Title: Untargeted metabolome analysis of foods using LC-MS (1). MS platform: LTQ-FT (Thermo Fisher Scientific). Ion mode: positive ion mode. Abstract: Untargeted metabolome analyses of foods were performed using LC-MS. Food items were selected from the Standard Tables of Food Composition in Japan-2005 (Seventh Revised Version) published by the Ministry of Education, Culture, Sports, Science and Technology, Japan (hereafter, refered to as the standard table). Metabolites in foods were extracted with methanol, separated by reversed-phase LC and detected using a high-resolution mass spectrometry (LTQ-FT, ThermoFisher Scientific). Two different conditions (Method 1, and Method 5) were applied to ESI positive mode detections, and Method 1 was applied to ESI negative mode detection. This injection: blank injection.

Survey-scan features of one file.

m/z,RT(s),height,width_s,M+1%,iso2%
394.560,5567,2.7e3,7,-,-
324.207,5568,5.0e3,46,-,-
378.248,5568,3.0e3,120,-,-
472.257,5570,4.0e3,14,-,-
552.392,5570,3.6e3,14,-,-
394.569,5570,3.5e3,18,-,-
444.298,5570,2.6e3,10,-,-
283.263,5574,4.9e3,43,-,-
690.476,5577,4.5e3,36,-,-
628.384,5577,3.1e3,111,-,-
666.603,5581,2.9e3,109,52,-
424.933,5582,3.0e3,12,-,-
1380.957,5584,3.2e3,39,-,-
394.582,5584,3.1e3,12,-,-
328.275,5588,4.8e3,120,-,-
454.283,5588,3.7e3,134,-,-
279.232,5591,3.0e3,28,-,-
283.263,5593,4.9e3,30,-,-
394.298,5593,3.1e3,11,-,-
281.247,5595,2.6e3,28,-,-
1380.977,5596,3.2e3,50,-,-
394.298,5598,3.6e3,27,-,-
394.585,5598,3.3e3,25,-,-
690.512,5600,6.3e3,30,-,-
552.413,5600,4.5e3,18,-,-
789.151,5600,4.5e3,42,-,-
424.936,5600,3.4e3,14,-,-
460.346,5600,2.7e3,14,-,-
920.677,5600,2.6e3,46,-,-
373.240,5602,3.8e3,55,-,-
690.494,5605,5.8e3,14,-,-
552.399,5605,3.5e3,18,-,-
613.772,5609,5.5e3,20,-,-
343.266,5611,3.7e3,46,-,-
440.304,5612,2.8e3,132,-,-
646.169,5612,2.6e3,21,52,32
324.207,5614,5.7e3,29,-,-
279.159,5614,3.2e3,30,-,-
424.941,5614,3.2e3,23,-,-
613.798,5616,5.7e3,21,-,-
552.418,5616,4.1e3,20,-,-
597.116,5616,2.6e3,20,-,-
789.161,5618,4.4e3,13,-,-
394.588,5618,3.5e3,18,-,-
298.246,5618,3.3e3,43,-,-
422.257,5618,3.1e3,59,26,-
249.206,5618,2.8e3,94,-,-
364.269,5620,3.7e3,116,-,-
766.531,5620,3.1e3,34,42,-
613.813,5621,5.0e3,12,-,-
690.537,5621,4.9e3,21,-,-
346.259,5621,3.3e3,62,-,-
394.598,5621,2.9e3,18,-,-
424.940,5623,3.1e3,11,-,-
760.463,5627,4.2e3,50,-,-
552.402,5627,3.9e3,20,-,-
281.247,5627,3.0e3,16,-,-
444.298,5629,2.6e3,7,-,-
690.510,5630,5.7e3,12,-,-
613.789,5630,5.2e3,25,-,-
343.266,5636,4.1e3,34,19,-
424.923,5637,2.8e3,13,-,-
328.275,5639,4.4e3,23,-,-
789.125,5639,4.1e3,16,-,-
722.505,5641,4.0e3,48,71,-
424.914,5641,2.9e3,11,-,-
283.263,5643,5.4e3,23,-,-
690.487,5643,5.2e3,20,-,-
672.411,5643,2.9e3,21,-,-
552.414,5646,3.7e3,9,-,-
454.247,5646,3.3e3,65,26,-
328.275,5648,5.1e3,53,-,-
789.133,5650,5.9e3,10,-,-
471.246,5650,5.1e3,5,-,-
552.402,5650,5.1e3,12,-,-
678.479,5650,5.0e3,39,27,-
424.926,5650,4.1e3,14,-,-
394.575,5650,4.1e3,7,-,-
1380.927,5650,3.8e3,44,-,-
460.338,5650,3.3e3,16,-,-
920.645,5650,3.2e3,18,-,-
671.546,5650,3.0e3,28,-,-
332.279,5650,2.7e3,30,-,-
298.246,5652,2.9e3,28,-,-
373.240,5653,3.5e3,93,-,-
613.746,5655,5.9e3,17,-,-
690.464,5655,5.6e3,18,-,-
789.098,5655,4.3e3,16,-,-
394.558,5655,3.1e3,7,-,-
249.206,5655,2.6e3,19,-,-
346.258,5657,3.5e3,19,-,-
552.392,5659,4.0e3,16,-,-
512.273,5660,6.0e3,7,-,-
324.207,5660,4.9e3,28,-,-
494.811,5660,4.7e3,7,-,-
533.842,5660,3.8e3,7,-,-
394.569,5660,3.0e3,12,-,-
471.246,5660,2.6e3,14,-,-
422.257,5662,2.6e3,7,-,-
552.375,5664,2.8e3,11,-,-
672.411,5666,3.4e3,92,-,-
394.561,5669,3.0e3,19,-,-
427.291,5671,2.8e3,21,-,-
789.115,5673,4.5e3,18,-,-
920.628,5673,2.8e3,11,-,-
378.248,5673,2.7e3,75,-,-
283.263,5674,5.8e3,21,19,-
424.917,5674,3.2e3,11,-,-
613.773,5676,5.9e3,9,-,-
789.130,5676,4.3e3,9,-,-
634.453,5678,6.0e3,44,-,-
512.273,5678,4.8e3,7,-,-
552.398,5678,3.9e3,11,-,-
471.246,5678,2.6e3,18,-,-
494.811,5678,2.6e3,7,-,-
552.419,5680,2.8e3,20,-,-
394.298,5681,3.8e3,73,28,-
454.283,5681,3.4e3,34,20,-
690.508,5683,5.6e3,9,-,-
613.790,5683,4.9e3,11,-,-
324.207,5683,4.8e3,28,-,-
789.149,5683,4.2e3,12,-,-
1380.963,5683,3.0e3,11,-,-
249.206,5683,2.7e3,46,-,-
613.782,5685,5.6e3,18,-,-
552.407,5685,3.5e3,23,-,-
424.931,5685,3.4e3,12,-,-
346.259,5685,3.4e3,50,-,-
394.579,5685,3.3e3,18,-,-
281.247,5685,2.9e3,51,-,-
283.263,5689,5.6e3,16,-,-
789.130,5689,4.1e3,16,-,-
552.384,5690,3.4e3,26,-,-
394.565,5690,2.7e3,27,-,-
690.472,5696,4.6e3,26,-,-
613.755,5696,4.3e3,22,-,-
789.113,5696,3.5e3,9,-,-
590.426,5698,5.6e3,43,-,-
279.232,5698,2.7e3,20,-,-
328.275,5701,5.1e3,17,-,-
424.915,5701,2.6e3,16,-,-
454.283,5703,3.7e3,7,-,-
343.266,5707,3.8e3,119,-,-
789.103,5707,3.2e3,15,-,-
472.257,5710,4.7e3,150,-,-
360.264,5710,3.2e3,27,-,-
324.207,5712,4.1e3,22,-,-
283.263,5714,5.4e3,22,-,-
789.127,5714,4.1e3,20,-,-
394.570,5714,2.7e3,11,-,-
690.491,5716,5.8e3,13,-,-
613.771,5716,5.5e3,13,-,-
552.396,5716,3.4e3,23,-,-
1380.934,5716,2.7e3,16,-,-
283.263,5719,5.7e3,9,-,-
690.512,5719,5.4e3,12,-,-
613.786,5719,5.1e3,14,-,-
546.400,5719,3.9e3,35,45,-
454.283,5719,3.4e3,27,-,-
444.299,5719,2.8e3,42,-,-
341.251,5721,5.6e3,42,-,-
440.304,5721,3.4e3,82,-,-
328.275,5723,5.6e3,32,-,-
346.259,5725,2.6e3,23,-,-
394.298,5730,4.7e3,42,-,-
546.400,5732,3.3e3,27,-,-
314.269,5732,2.8e3,41,-,-
279.232,5732,2.8e3,25,-,-
424.928,5732,2.7e3,14,-,-
324.207,5734,4.1e3,12,-,-
613.792,5734,3.8e3,16,-,-
427.291,5735,3.9e3,155,-,-
364.269,5735,3.8e3,63,-,-
454.283,5735,3.4e3,37,37,-
613.766,5737,5.1e3,9,-,-
345.282,5737,4.9e3,220,-,-
394.566,5737,3.1e3,40,-,-
613.778,5739,5.5e3,18,-,-
789.137,5739,3.6e3,31,-,-
394.298,5741,4.0e3,13,-,-
552.402,5741,3.8e3,22,-,-
324.207,5743,3.9e3,22,-,-
613.760,5746,5.7e3,13,-,-
341.251,5746,5.1e3,49,-,-
283.263,5748,5.6e3,48,-,-
444.299,5748,2.6e3,25,30,-
613.752,5750,4.4e3,17,-,-
1084.658,5752,4.2e3,37,-,-
552.391,5756,3.8e3,33,-,-
360.264,5756,2.7e3,11,-,-
690.483,5757,5.5e3,34,-,-
613.767,5757,4.9e3,17,-,-
444.299,5757,3.3e3,66,-,-
1085.661,5761,2.7e3,44,-,-
690.498,5763,4.9e3,15,-,-
613.779,5763,4.7e3,15,-,-
454.247,5763,3.7e3,100,-,-
789.136,5763,3.7e3,17,-,-
364.269,5769,3.7e3,128,-,-
613.793,5770,5.2e3,18,-,-
